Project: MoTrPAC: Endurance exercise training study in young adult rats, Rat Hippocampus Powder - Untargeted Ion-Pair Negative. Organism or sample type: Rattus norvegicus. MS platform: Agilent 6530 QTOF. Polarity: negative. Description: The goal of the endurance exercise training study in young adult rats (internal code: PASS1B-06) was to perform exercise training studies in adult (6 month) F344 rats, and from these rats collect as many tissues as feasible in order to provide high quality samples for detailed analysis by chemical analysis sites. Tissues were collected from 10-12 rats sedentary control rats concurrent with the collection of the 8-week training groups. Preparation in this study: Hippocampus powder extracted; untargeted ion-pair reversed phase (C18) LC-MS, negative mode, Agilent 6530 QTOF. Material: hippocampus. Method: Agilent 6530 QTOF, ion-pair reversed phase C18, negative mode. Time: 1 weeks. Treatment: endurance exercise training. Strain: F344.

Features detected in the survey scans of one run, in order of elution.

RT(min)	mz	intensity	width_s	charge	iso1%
13.95	1183.066	1.5e3	7	-	-
13.95	685.019	1.5e3	6	-	-
13.95	765.048	1.4e3	8	-	-
13.95	902.070	1.3e3	6	-	-
13.95	866.048	1.3e3	12	-	-
13.97	498.291	1.4e3	14	-	-
13.97	1081.043	1.4e3	4	-	-
13.97	723.024	1.2e3	5	-	-
13.97	833.039	1.2e3	13	-	-
13.97	730.039	1.2e3	12	-	-
13.98	411.250	4.0e3	5	-	-
13.98	473.220	2.7e3	21	1	45
13.98	906.071	1.5e3	22	-	-
13.98	402.297	1.3e3	28	-	-
13.98	822.068	1.3e3	5	-	-
13.98	408.276	1.3e3	4	-	-
14.00	1087.060	1.5e3	9	-	-
14.00	828.053	1.4e3	16	-	-
14.00	1065.039	1.4e3	8	-	-
14.00	401.337	1.3e3	9	-	-
14.02	812.056	1.4e3	8	-	-
14.03	143.992	1.3e3	17	-	-
14.03	1069.051	1.2e3	5	-	-
14.03	705.033	1.2e3	7	-	-
14.03	554.005	1.2e3	13	-	-
14.03	1051.054	1.1e3	9	-	-
14.03	890.059	1.1e3	17	-	-
14.03	800.041	1.1e3	15	-	-
14.05	474.978	1.5e3	15	-	-
14.05	1007.049	1.2e3	8	-	-
14.05	826.041	1.2e3	10	-	-
14.07	1189.063	2.0e3	19	-	-
14.07	1147.061	1.7e3	14	-	-
14.07	1025.040	1.4e3	12	-	-
14.07	1093.057	1.4e3	15	-	-
14.07	1005.032	1.3e3	12	-	-
14.07	985.033	1.2e3	5	-	-
14.07	976.055	1.2e3	6	-	-
14.07	979.036	1.1e3	18	-	-
14.07	115.921	1.1e3	13	-	-
14.08	826.786	5.3e3	46	-	-
14.08	1133.049	2.0e3	18	-	-
14.08	1137.049	1.8e3	20	-	-
14.08	1089.042	1.7e3	18	-	-
14.08	1032.062	1.6e3	6	-	-
14.08	1113.053	1.5e3	16	-	-
14.08	1178.056	1.4e3	14	-	-
14.08	1005.050	1.4e3	14	-	-
14.08	542.318	1.3e3	17	-	-
14.08	844.052	1.2e3	5	-	-
14.08	814.050	1.1e3	10	-	-
14.10	1166.695	4.8e3	24	-	-
14.10	1105.050	1.8e3	15	-	-
14.10	1077.048	1.8e3	18	-	-
14.10	1119.054	1.7e3	19	-	-
14.10	485.279	1.6e3	18	-	-
14.10	1045.043	1.5e3	21	-	-
14.10	1088.060	1.4e3	11	-	-
14.10	1033.043	1.4e3	15	-	-
14.10	1003.040	1.4e3	15	-	-
14.10	991.035	1.4e3	11	-	-
14.10	1196.075	1.3e3	12	-	-
14.10	1013.036	1.2e3	13	-	-
14.12	572.311	2.9e3	15	-	-
14.12	1191.055	2.1e3	15	-	-
14.12	1075.050	1.9e3	16	-	-
14.12	1041.050	1.8e3	11	-	-
14.12	1109.046	1.7e3	15	-	-
14.12	1051.040	1.7e3	9	-	-
14.12	1126.065	1.6e3	13	-	-
14.12	987.044	1.5e3	16	-	-
14.12	1160.055	1.5e3	9	-	-
14.12	1092.061	1.4e3	12	-	-
14.12	999.034	1.3e3	16	-	-
14.12	1198.079	1.3e3	7	-	-
14.12	1043.051	1.3e3	19	-	-
14.12	954.062	1.2e3	16	-	-
14.12	638.989	1.2e3	5	-	-
14.13	571.854	3.8e3	66	-	-
14.13	1121.051	2.2e3	16	-	-
14.13	1155.050	2.2e3	10	-	-
14.13	1171.059	2.1e3	18	-	-
14.13	1099.052	2.0e3	20	-	-
14.13	1161.050	2.0e3	19	-	-
14.13	1143.052	1.9e3	21	-	-
14.13	1103.056	1.9e3	18	-	-
14.13	1167.055	1.9e3	20	-	-
14.13	1065.038	1.7e3	8	-	-
14.13	1067.051	1.7e3	10	-	-
14.13	1146.064	1.6e3	10	-	-
14.13	481.302	1.6e3	14	-	-
14.13	840.054	1.5e3	8	-	-
14.13	997.036	1.5e3	13	-	-
14.13	512.307	1.4e3	13	-	-
14.13	1011.043	1.4e3	25	-	-
14.13	1037.035	1.3e3	11	-	-
14.13	1054.064	1.3e3	11	-	-
14.13	996.040	1.3e3	8	-	-
14.13	1006.052	1.2e3	13	-	-
14.13	1130.067	1.2e3	15	-	-
14.13	944.036	1.1e3	8	-	-
14.15	1173.054	2.1e3	19	-	-
14.15	1183.052	2.1e3	24	-	-
14.15	1139.054	2.0e3	18	-	-
14.15	1197.057	1.9e3	28	-	-
14.15	1158.072	1.7e3	6	-	-
14.15	1161.063	1.7e3	8	1	93
14.15	1047.033	1.7e3	9	-	-
14.15	1023.044	1.5e3	11	-	-
14.15	1096.055	1.4e3	13	-	-
14.15	989.049	1.4e3	13	-	-
14.15	1053.044	1.4e3	28	-	-
14.15	407.266	1.3e3	12	-	-
14.15	902.057	1.1e3	12	-	-
14.15	1098.052	1.1e3	15	-	-
14.15	995.039	1.1e3	15	-	-
14.17	1081.718	4.9e3	26	-	-
14.17	996.741	4.6e3	63	-	-
14.17	391.289	3.0e3	24	-	-
14.17	472.260	2.6e3	20	-	-
14.17	1131.047	2.4e3	15	-	-
14.17	1193.057	2.4e3	22	-	-
14.17	1181.057	2.3e3	22	-	-
14.17	1177.061	2.2e3	18	-	-
14.17	1149.053	2.2e3	20	-	-
14.17	1185.058	2.2e3	18	-	-
14.17	1179.056	2.1e3	19	-	-
14.17	1135.043	2.0e3	5	-	-
14.17	1071.048	2.0e3	17	-	-
14.17	468.285	1.9e3	24	-	-
14.17	1141.050	1.8e3	24	-	-
14.17	1039.040	1.8e3	19	1	93
14.17	1125.050	1.7e3	19	-	-
14.17	1111.056	1.7e3	20	1	91
14.17	1085.057	1.7e3	22	-	-
14.17	985.023	1.6e3	6	-	-
14.17	1192.068	1.6e3	12	-	-
14.17	1101.055	1.6e3	22	1	100
14.17	1076.069	1.6e3	15	-	-
14.17	573.313	1.5e3	17	-	-
14.17	1044.053	1.5e3	10	-	-
14.17	982.036	1.5e3	20	-	-
14.17	1134.067	1.5e3	16	-	-
14.17	971.034	1.5e3	10	-	-
14.17	1016.040	1.5e3	9	-	-
14.17	1036.054	1.4e3	13	-	-
14.17	1050.064	1.3e3	13	-	-
14.17	1030.057	1.3e3	14	-	-
14.17	1027.042	1.3e3	14	-	-
14.17	970.050	1.3e3	10	-	-
14.17	1025.052	1.3e3	12	-	-
14.17	976.046	1.2e3	12	-	-
14.17	962.064	1.2e3	11	-	-
14.17	1000.067	1.2e3	10	-	-
14.17	948.048	1.2e3	11	-	-
14.18	953.042	2.3e3	29	-	-
14.18	1165.055	2.2e3	22	1	69
14.18	1187.055	2.2e3	16	-	-
14.18	1115.052	2.1e3	19	-	-
14.18	1004.035	1.9e3	13	-	-
14.18	1159.057	1.9e3	22	-	-
14.18	1093.045	1.8e3	17	1	95
14.18	1176.069	1.6e3	15	-	-
14.18	1168.067	1.6e3	14	-	-
14.18	1106.066	1.6e3	14	-	-
14.18	958.042	1.5e3	9	-	-
14.18	1110.059	1.5e3	15	-	-
14.18	1144.064	1.5e3	16	-	-
14.18	998.049	1.4e3	14	-	-
14.18	1015.045	1.3e3	5	-	-
14.18	405.303	1.2e3	7	-	-
14.18	952.045	1.2e3	7	-	-
14.22	911.763	4.9e3	64	-	-
14.22	1061.040	2.3e3	17	-	-
14.22	1091.044	2.1e3	16	-	-
14.22	1055.048	2.0e3	18	-	-
14.22	1157.058	2.0e3	22	-	-
14.22	1084.063	1.7e3	15	-	-
14.22	1080.060	1.7e3	16	-	-
14.22	1026.059	1.6e3	16	-	-
14.22	1069.047	1.6e3	6	-	-
14.22	1086.064	1.6e3	18	-	-
14.22	1074.057	1.6e3	11	-	-
14.22	1060.047	1.4e3	11	-	-
14.22	1150.062	1.4e3	13	-	-
14.22	960.047	1.4e3	9	-	-
14.22	1021.042	1.4e3	19	-	-
14.22	1052.057	1.3e3	14	-	-
14.22	1082.059	1.3e3	16	-	-
14.22	973.039	1.2e3	20	-	-
14.22	993.039	1.2e3	16	-	-
14.22	919.022	1.2e3	18	-	-
14.22	1034.059	1.1e3	6	-	-
14.23	1194.064	1.7e3	18	1	106
14.23	1057.046	1.6e3	26	-	-
14.23	1190.066	1.5e3	18	-	-
14.23	1014.056	1.2e3	13	-	-
14.25	231.936	2.4e3	23	-	-
14.25	1179.019	2.3e3	22	-	-
14.25	1151.014	2.1e3	25	-	-
